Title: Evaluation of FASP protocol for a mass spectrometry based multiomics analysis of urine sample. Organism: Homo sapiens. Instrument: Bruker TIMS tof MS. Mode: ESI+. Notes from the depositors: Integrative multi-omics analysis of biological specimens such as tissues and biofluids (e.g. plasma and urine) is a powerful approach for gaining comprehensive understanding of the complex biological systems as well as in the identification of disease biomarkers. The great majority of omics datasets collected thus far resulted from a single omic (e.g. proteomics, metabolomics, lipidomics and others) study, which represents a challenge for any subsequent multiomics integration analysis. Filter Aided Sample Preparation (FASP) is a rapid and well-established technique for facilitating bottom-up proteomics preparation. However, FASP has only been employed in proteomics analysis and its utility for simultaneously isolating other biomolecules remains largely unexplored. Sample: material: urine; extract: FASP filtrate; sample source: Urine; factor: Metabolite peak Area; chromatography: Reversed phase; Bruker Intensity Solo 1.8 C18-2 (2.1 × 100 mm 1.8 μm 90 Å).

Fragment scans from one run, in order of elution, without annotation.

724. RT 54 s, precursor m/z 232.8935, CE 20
[40.9606, 54.4] [41.1044, 8.9] [48.7566, 8.9] [50.8428, 8.9] [56.0490, 36.6] [69.8524, 8.9] [72.0126, 8.9] [73.8488, 8.9] [87.0556, 8.9] [94.8848, 8.9] [106.9469, 52.5] [133.0168, 8.9] [135.0036, 30.7] [164.9176, 100.0] [165.1650, 8.9] [167.4635, 8.9] [171.1097, 9.9] [172.1329, 48.5] [216.4414, 8.9] [220.1009, 8.9] [226.6263, 8.9]

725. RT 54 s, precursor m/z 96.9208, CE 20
[46.3924, 100.0] [52.2261, 100.0] [53.2396, 100.0] [65.4677, 100.0] [78.4234, 100.0]

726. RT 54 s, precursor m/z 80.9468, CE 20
[66.3968, 16.7] [66.7661, 16.7] [67.0401, 100.0] [75.2057, 16.7]

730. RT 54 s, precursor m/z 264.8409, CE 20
[40.9623, 27.2] [40.9694, 44.8] [40.9761, 16.0] [60.3917, 7.2] [68.4487, 7.2] [75.4157, 7.2] [80.9465, 58.4] [84.9569, 24.8] [89.5127, 7.2] [102.9649, 39.2] [112.8960, 64.0] [194.9238, 35.2] [195.5106, 7.2] [196.8640, 100.0] [196.9725, 7.2] [204.8906, 31.2] [212.0134, 28.8] [228.5065, 7.2] [257.7777, 7.2]

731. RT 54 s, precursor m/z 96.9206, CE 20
[51.9470, 100.0] [64.8587, 100.0] [67.9218, 100.0]

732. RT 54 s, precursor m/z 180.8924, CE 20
[57.9927, 15.5] [63.9782, 15.5] [78.1008, 15.5] [89.0554, 15.5] [122.9524, 100.0] [123.0034, 15.5]

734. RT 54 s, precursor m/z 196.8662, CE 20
[40.9600, 100.0] [56.9634, 91.5] [76.5638, 15.3] [131.3002, 15.3] [188.7399, 15.3]

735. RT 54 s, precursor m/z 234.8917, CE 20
[53.2740, 11.4] [59.2635, 11.4] [74.9877, 11.4] [98.9174, 100.0] [162.0129, 11.4] [216.3628, 11.4] [216.9041, 11.4] [227.1518, 11.4]

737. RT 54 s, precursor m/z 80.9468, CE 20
[84.6643, 100.0] [111.5815, 100.0] [114.8863, 100.0] [125.8788, 100.0] [148.6640, 100.0] [149.4623, 100.0] [166.7200, 100.0] [195.5897, 100.0] [215.0378, 100.0] [228.2333, 100.0] [255.4060, 100.0] [259.1169, 100.0] [266.9833, 100.0] [281.0524, 100.0] [344.4735, 100.0] [351.9228, 100.0] [379.9392, 100.0] [432.7192, 100.0] [449.8675, 100.0] [506.3700, 100.0] [513.6677, 100.0] [552.5346, 100.0] [553.3255, 100.0] [562.0106, 100.0] [574.6225, 100.0] [583.8143, 100.0] [903.0879, 100.0]

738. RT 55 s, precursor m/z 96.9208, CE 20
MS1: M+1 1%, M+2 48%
[42.0327, 100.0] [53.3210, 25.7] [55.5497, 25.7] [63.9304, 25.7] [66.3020, 25.7]

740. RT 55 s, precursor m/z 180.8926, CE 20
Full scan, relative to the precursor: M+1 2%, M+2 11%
[40.2454, 100.0] [78.1119, 100.0] [87.8994, 100.0] [101.7028, 100.0] [156.9320, 100.0] [164.7734, 100.0]

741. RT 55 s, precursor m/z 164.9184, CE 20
[43.1300, 24.3] [54.7176, 24.3] [62.9812, 100.0] [71.4469, 24.3] [71.6184, 24.3] [73.1078, 24.3] [75.2247, 24.3] [99.2170, 24.3] [103.2206, 24.3] [118.8931, 24.3] [127.3360, 27.0] [138.4384, 24.3]

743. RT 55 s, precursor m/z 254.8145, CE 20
[51.6348, 10.2] [65.3177, 10.2] [80.9475, 76.1] [94.8359, 10.2] [104.5759, 10.2] [112.1135, 10.2] [112.8934, 52.3] [140.6645, 10.2] [142.2947, 10.2] [152.9778, 50.0] [154.9394, 34.1] [161.6291, 10.2] [162.0325, 39.8] [180.8923, 100.0] [180.9031, 43.2] [182.9034, 38.6] [191.1182, 10.2] [196.8659, 73.9] [196.8793, 26.1] [211.8781, 10.2] [221.0463, 10.2] [240.4769, 10.2]

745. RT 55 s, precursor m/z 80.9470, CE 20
[58.4917, 100.0] [62.9689, 100.0]

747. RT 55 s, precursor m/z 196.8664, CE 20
[41.1367, 25.7] [41.7331, 34.3] [42.7335, 25.7] [45.6110, 25.7] [64.8485, 25.7] [69.9378, 25.7] [76.6409, 25.7] [78.9169, 25.7] [96.3480, 25.7] [101.0429, 25.7] [115.2235, 25.7] [118.9188, 100.0] [129.7273, 25.7] [136.9291, 88.6] [183.3335, 25.7]

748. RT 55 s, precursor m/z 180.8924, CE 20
[62.9491, 75.9] [65.6713, 31.0] [78.9548, 100.0] [100.3600, 31.0] [128.7125, 31.0] [132.1047, 31.0] [156.3065, 31.0] [160.2612, 31.0]

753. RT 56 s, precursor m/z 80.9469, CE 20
[40.9869, 100.0] [41.7529, 16.1] [47.9514, 75.0] [63.3161, 16.1] [63.6467, 16.1]

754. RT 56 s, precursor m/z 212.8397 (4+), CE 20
[47.7381, 56.2] [55.3426, 56.2] [56.6599, 56.2] [82.9441, 100.0] [105.5005, 56.2] [121.1421, 100.0] [134.3105, 56.2] [136.8875, 56.2] [194.6215, 56.2] [241.7826, 56.2] [246.9718, 56.2] [248.8724, 56.2] [265.4037, 56.2] [292.8463, 56.2] [327.5344, 56.2] [454.2452, 56.2] [523.6328, 56.2] [544.7887, 56.2] [582.8804, 56.2] [616.2204, 56.2] [621.3264, 56.2] [623.2633, 56.2] [675.5172, 56.2] [762.6756, 56.2] [769.7933, 56.2]

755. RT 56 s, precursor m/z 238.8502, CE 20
[60.9490, 67.5] [65.2821, 11.7] [71.9515, 61.0] [73.6194, 11.7] [75.8504, 11.7] [78.9612, 49.3] [84.5486, 11.7] [93.2628, 11.7] [96.2215, 11.7] [107.8576, 11.7] [120.9519, 52.0] [137.0023, 100.0] [138.8362, 11.7] [139.2959, 11.7] [157.0263, 33.8] [179.1987, 11.7] [180.8936, 79.2] [182.8934, 53.2] [199.0027, 45.5] [218.0049, 45.5]

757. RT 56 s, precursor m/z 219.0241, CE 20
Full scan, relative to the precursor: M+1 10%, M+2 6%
[40.9596, 50.5] [96.0027, 9.1] [130.0820, 100.0] [155.0945, 9.1] [184.2369, 9.1]

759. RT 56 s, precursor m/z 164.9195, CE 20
[45.1336, 18.0] [56.9658, 100.0] [57.8778, 18.0] [62.9815, 96.0] [150.9262, 18.0]

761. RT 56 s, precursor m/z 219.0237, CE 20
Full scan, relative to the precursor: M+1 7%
[40.9605, 61.9] [47.0370, 14.3] [57.0011, 14.3] [82.9437, 63.5] [84.0808, 77.8] [143.8457, 14.3] [167.9946, 100.0] [176.8783, 15.9]

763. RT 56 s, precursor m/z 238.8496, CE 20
[40.9964, 40.6] [41.9887, 63.8] [52.9853, 13.0] [71.8394, 13.0] [76.1710, 13.0] [79.5857, 13.0] [95.4138, 13.0] [96.9183, 49.3] [102.9409, 47.8] [156.9715, 37.7] [162.6537, 13.0] [180.8998, 100.0] [185.7247, 13.0]

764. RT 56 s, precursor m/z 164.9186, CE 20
[42.2234, 6.7] [48.9962, 6.7] [62.9810, 100.0] [78.8247, 6.7] [123.4640, 6.7] [129.6736, 6.7] [140.7149, 6.7]

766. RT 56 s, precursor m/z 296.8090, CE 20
[40.9616, 17.0] [45.0334, 18.4] [46.0995, 3.3] [80.2179, 3.3] [80.7636, 3.3] [85.3729, 3.3] [95.6212, 3.3] [108.1026, 3.3] [112.8946, 47.3] [128.2279, 3.3] [166.9134, 12.3] [167.8380, 3.3] [176.8958, 9.7] [180.8929, 100.0] [182.9041, 17.3] [187.9138, 3.3] [199.9931, 13.7] [200.8914, 19.5] [201.9536, 3.3] [203.5605, 3.3] [220.3248, 3.3] [220.8941, 9.4] [229.3435, 3.3] [238.8490, 34.7] [239.1089, 22.4] [248.9716, 3.3] [260.2921, 3.3]

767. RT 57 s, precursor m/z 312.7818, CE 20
[63.6216, 4.7] [72.0980, 4.7] [79.6502, 4.7] [80.9475, 18.7] [81.1511, 4.7] [81.3473, 11.4] [82.9452, 28.0] [95.3984, 4.7] [104.6659, 4.7] [104.9330, 4.7] [112.8915, 40.9] [120.0030, 17.1] [122.8884, 4.7] [181.6392, 4.7] [186.9240, 20.2] [192.9020, 17.6] [196.8679, 100.0] [197.6358, 10.4] [198.8636, 18.1] [198.8781, 15.0] [216.3813, 4.7] [231.2015, 4.7] [236.0469, 4.7] [236.8690, 24.4] [238.8517, 7.8] [254.8211, 34.7] [257.5153, 4.7] [297.0568, 13.0] [309.6324, 4.7]

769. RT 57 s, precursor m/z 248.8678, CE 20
[40.9609, 56.0] [41.2365, 7.2] [45.6015, 7.2] [45.8034, 7.2] [66.1997, 7.2] [74.9293, 25.6] [77.5794, 7.2] [83.0454, 28.0] [84.9583, 36.0] [86.9909, 21.6] [89.2958, 7.2] [108.2563, 7.2] [112.8928, 60.8] [132.8881, 33.6] [138.1703, 7.2] [155.6940, 7.2] [170.5797, 7.2] [180.8928, 100.0] [188.0603, 31.2] [193.9971, 7.2] [202.6243, 7.2] [230.6521, 7.2] [245.2556, 7.2]

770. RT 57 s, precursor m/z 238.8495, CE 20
[45.0331, 88.7] [58.9524, 16.9] [59.9537, 43.7] [62.9816, 85.9] [84.9578, 100.0] [112.8960, 71.8] [122.9229, 69.0] [127.1658, 12.7] [131.0573, 77.4] [136.0043, 70.4] [137.0011, 57.8] [138.9513, 57.8] [155.0379, 59.1] [156.9601, 47.9] [164.9182, 49.3] [175.9795, 12.7] [180.8916, 47.9] [193.1034, 36.6] [202.0719, 32.4]

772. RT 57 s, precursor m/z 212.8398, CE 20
[51.0155, 11.8] [121.7376, 11.8] [123.0731, 11.8] [136.9317, 100.0] [143.3616, 11.8] [144.6877, 11.8] [173.5650, 11.8] [193.5508, 11.8] [194.5316, 11.8]

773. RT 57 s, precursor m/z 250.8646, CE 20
[40.9604, 47.5] [80.9473, 66.1] [81.0619, 15.3] [82.9448, 100.0] [109.1379, 15.3] [118.9788, 15.3] [142.9761, 15.3] [143.0006, 15.3] [156.0511, 15.3] [192.0745, 40.7] [212.2443, 15.3] [223.7582, 15.3]
